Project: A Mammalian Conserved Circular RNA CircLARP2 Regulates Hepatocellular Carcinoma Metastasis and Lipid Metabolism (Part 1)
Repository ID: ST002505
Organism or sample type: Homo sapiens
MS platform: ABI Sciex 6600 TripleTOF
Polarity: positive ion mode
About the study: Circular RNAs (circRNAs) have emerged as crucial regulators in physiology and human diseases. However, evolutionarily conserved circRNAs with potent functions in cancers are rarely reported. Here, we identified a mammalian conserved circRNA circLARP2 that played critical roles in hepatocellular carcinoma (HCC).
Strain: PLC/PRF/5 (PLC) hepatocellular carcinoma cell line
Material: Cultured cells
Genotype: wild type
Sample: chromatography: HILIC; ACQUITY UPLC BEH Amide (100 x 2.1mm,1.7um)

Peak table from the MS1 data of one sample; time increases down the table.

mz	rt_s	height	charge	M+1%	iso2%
816.738	380	3.1e3	3	182	-
986.445	380	3.0e3	-	-	-
531.322	380	3.0e3	-	-	-
106.048	380	2.4e3	-	-	-
918.092	380	2.4e3	-	-	-
483.107	381	1.2e4	-	-	-
188.035	381	8.1e3	-	-	-
262.126	381	7.0e3	-	-	-
118.085	381	6.9e3	-	-	-
366.107	381	6.8e3	-	-	-
602.056	381	5.5e3	-	-	-
824.722	381	5.2e3	-	-	-
285.083	381	4.1e3	1	25	-
917.759	381	3.7e3	-	-	-
371.196	381	2.8e3	-	-	-
246.179	381	2.6e3	-	-	-
601.808	381	2.6e3	-	-	-
668.322	381	2.6e3	-	-	-
269.109	382	2.3e4	1	16	-
383.115	382	2.0e4	-	-	-
457.139	382	2.0e4	-	-	-
403.062	382	1.1e4	1	20	44
405.021	382	7.4e3	-	-	-
338.096	382	6.7e3	-	-	-
111.054	382	4.4e3	-	-	-
214.057	382	4.4e3	-	-	-
646.150	382	4.0e3	-	-	-
370.066	382	2.6e3	-	-	-
248.067	382	2.5e3	-	-	-
419.033	382	2.3e3	-	-	-
176.101	382	5.3e3	-	-	-
200.039	382	5.1e3	-	-	-
219.026	382	4.7e3	-	-	-
72.080	382	4.2e3	-	-	-
407.019	382	3.3e3	-	-	-
566.094	382	3.3e3	-	-	-
393.039	382	2.6e3	-	-	-
416.259	382	2.4e3	-	-	-
257.121	382	2.4e3	-	-	-
406.134	382	2.4e3	-	-	-
